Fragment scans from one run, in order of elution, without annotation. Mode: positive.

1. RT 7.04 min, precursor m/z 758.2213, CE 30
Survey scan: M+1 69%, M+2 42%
211.258; 100 / 211.245; 100 / 302.789; 58 / 211.237; 34 / 233.259; 22 / 302.807; 21 / 594.657; 21 / 647.193; 20 / 243.898; 20 / 141.864; 20 / 117.903; 19 / 464.501; 19 / 246.840; 19 / 65.087; 18 / 139.865; 17

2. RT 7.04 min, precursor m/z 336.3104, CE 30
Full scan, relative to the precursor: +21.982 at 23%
215.008; 100 / 89.060; 56 / 302.787; 44 / 151.096; 39 / 70.047; 30 / 59.042; 29

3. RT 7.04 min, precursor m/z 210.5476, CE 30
149.059; 100 / 87.044; 84 / 107.071; 80 / 166.050; 66 / 128.019; 64 / 69.081; 58 / 207.038; 58

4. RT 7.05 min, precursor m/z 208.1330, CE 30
84.960; 100 / 125.986; 50 / 143.997; 42 / 208.134; 42 / 167.012; 11 / 102.970; 10 / 109.872; 7 / 127.140; 6

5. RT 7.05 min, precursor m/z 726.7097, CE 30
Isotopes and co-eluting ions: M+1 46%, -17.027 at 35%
381.382; 100 / 645.629; 53 / 536.025; 44 / 326.762; 42 / 213.823; 40 / 203.961; 38 / 100.112; 37 / 381.407; 36 / 162.864; 35 / 524.174; 35 / 328.666; 34 / 104.026; 33

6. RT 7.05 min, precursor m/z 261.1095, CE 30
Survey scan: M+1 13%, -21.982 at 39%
261.110; 100 / 74.097; 39 / 180.106; 33 / 225.189; 33 / 108.889; 32 / 223.098; 32 / 125.876; 32 / 204.182; 31 / 96.997; 31 / 195.062; 27

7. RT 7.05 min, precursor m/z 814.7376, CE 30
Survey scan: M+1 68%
114.128; 100 / 184.073; 56 / 302.787; 47 / 186.226; 41 / 194.161; 37 / 86.097; 36 / 612.081; 36 / 57.888; 32 / 68.970; 31

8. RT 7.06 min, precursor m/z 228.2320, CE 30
228.232; 100 / 149.060; 26 / 205.039; 22 / 205.003; 15 / 56.946; 11 / 126.842; 10

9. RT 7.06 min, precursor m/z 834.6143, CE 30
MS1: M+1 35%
213.226; 100 / 302.792; 32 / 400.118; 22 / 194.202; 20 / 286.999; 19 / 247.211; 19 / 391.762; 19 / 172.098; 18

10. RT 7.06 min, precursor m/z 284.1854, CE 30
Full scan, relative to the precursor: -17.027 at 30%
213.229; 100 / 88.954; 93 / 75.027; 93 / 127.143; 93 / 54.984; 88 / 211.793; 85

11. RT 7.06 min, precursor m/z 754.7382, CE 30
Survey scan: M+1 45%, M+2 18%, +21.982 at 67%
214.012; 100 / 214.024; 68 / 74.097; 44 / 352.978; 39 / 600.868; 37 / 61.994; 35 / 343.062; 35 / 153.150; 34 / 449.376; 34 / 405.957; 32 / 151.843; 29 / 134.034; 29

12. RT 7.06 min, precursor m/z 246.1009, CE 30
214.889; 100 / 84.960; 59 / 214.878; 39 / 228.828; 31 / 102.012; 31 / 66.952; 30

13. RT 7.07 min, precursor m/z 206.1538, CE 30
206.154; 100 / 188.107; 13 / 183.037; 12 / 78.926; 8 / 98.876; 7 / 117.916; 7 / 178.176; 7 / 64.912; 6 / 181.918; 6 / 135.913; 6 / 79.032; 6 / 103.946; 6 / 50.036; 6

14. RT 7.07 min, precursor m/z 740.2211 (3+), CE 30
214.530; 100 / 673.665; 37 / 329.944; 30 / 1053.229; 30 / 730.535; 29 / 609.763; 27 / 247.226; 26 / 302.802; 25 / 385.461; 25 / 611.323; 24 / 260.077; 24 / 259.947; 23

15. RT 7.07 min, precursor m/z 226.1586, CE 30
226.159; 100 / 211.081; 72 / 211.094; 41 / 161.969; 22 / 117.980; 19 / 143.959; 16 / 172.110; 12 / 50.011; 12 / 87.044; 11 / 99.865; 10

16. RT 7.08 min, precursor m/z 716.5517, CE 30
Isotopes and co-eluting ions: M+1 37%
89.060; 100 / 218.115; 69 / 200.105; 62 / 130.053; 60 / 229.206; 59

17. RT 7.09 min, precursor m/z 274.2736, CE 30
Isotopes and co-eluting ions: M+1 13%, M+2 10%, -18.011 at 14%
274.274; 100 / 267.744; 3 / 260.746; 3 / 171.220; 3 / 121.975; 3

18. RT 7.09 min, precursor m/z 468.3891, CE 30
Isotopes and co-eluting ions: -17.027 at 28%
302.783; 100 / 89.060; 68 / 302.804; 61 / 203.176; 41 / 133.086; 39 / 227.917; 37 / 87.105; 36 / 466.756; 36 / 241.072; 36 / 427.059; 35

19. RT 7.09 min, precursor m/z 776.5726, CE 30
302.795; 100 / 74.097; 39 / 702.070; 30 / 772.309; 27 / 621.242; 27 / 575.882; 26 / 738.489; 26 / 141.174; 26 / 655.259; 25 / 541.762; 25 / 133.086; 24 / 429.529; 24 / 195.824; 23 / 228.763; 22 / 231.977; 22 / 226.116; 22 / 65.974; 21 / 105.071; 19

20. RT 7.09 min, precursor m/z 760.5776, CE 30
384.326; 100 / 401.351; 32 / 89.060; 28 / 59.061; 23 / 601.730; 20 / 572.564; 20 / 271.018; 18 / 68.928; 16 / 116.026; 15 / 59.033; 15 / 61.016; 14

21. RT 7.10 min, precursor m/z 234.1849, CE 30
234.185; 100 / 214.015; 23 / 73.029; 20 / 188.092; 18 / 217.107; 13 / 61.993; 11 / 75.962; 11 / 98.981; 9 / 85.000; 9 / 57.064; 9 / 131.945; 9

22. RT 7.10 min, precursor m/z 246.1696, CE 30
214.900; 100 / 214.888; 95 / 84.960; 70 / 125.986; 65 / 163.027; 64 / 112.897; 52 / 106.958; 50 / 120.052; 49 / 117.899; 47 / 153.084; 46

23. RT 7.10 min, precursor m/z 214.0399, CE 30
191.024; 100 / 214.039; 29 / 80.931; 10 / 71.013; 10 / 106.974; 9

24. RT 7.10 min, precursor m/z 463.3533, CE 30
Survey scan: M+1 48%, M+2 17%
214.769; 100 / 186.047; 32 / 287.015; 30 / 289.836; 28 / 154.091; 27 / 221.241; 27 / 372.126; 26 / 142.089; 24 / 139.881; 23

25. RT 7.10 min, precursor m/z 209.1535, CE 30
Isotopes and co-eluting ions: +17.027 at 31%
209.153; 100 / 149.023; 49 / 79.000; 38 / 196.928; 37 / 120.082; 36 / 104.053; 33 / 103.076; 31

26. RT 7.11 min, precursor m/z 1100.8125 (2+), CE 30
214.833; 100 / 214.823; 91 / 1205.961; 54 / 1122.363; 54 / 375.827; 53 / 1251.141; 48 / 1590.627; 48 / 236.627; 46 / 1090.386; 46 / 451.885; 45 / 552.792; 45 / 272.379; 42 / 281.529; 38

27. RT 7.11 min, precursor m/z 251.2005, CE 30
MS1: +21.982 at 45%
59.050; 100 / 152.891; 50 / 149.023; 49 / 213.885; 45 / 76.074; 42

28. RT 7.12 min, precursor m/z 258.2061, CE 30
213.199; 100 / 213.186; 44 / 235.050; 29 / 103.985; 26 / 59.897; 24 / 181.019; 24 / 80.960; 23 / 93.898; 22

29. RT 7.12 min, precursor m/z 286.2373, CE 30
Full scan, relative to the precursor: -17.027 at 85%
213.182; 100 / 64.987; 94 / 171.129; 81 / 74.926; 77 / 140.102; 70

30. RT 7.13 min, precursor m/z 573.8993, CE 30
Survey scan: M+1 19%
214.992; 100 / 302.793; 35 / 376.033; 35 / 61.982; 34 / 67.966; 30 / 501.106; 30 / 569.352; 28 / 268.857; 28 / 259.979; 28 / 168.171; 27 / 171.828; 26 / 77.930; 24

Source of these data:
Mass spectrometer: Thermo Q Exactive HF-X Orbitrap
Method: data-dependent MS2, positive mode
Run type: pooled QC
This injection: material: Hep3B Cells; chromatography: Reversed phase; Thermo Accucore C30 (150 x 2.1mm,2.6um)
Project: Hep3B PNPLA3 wild type and PNPLA3(I148M) lipidomics
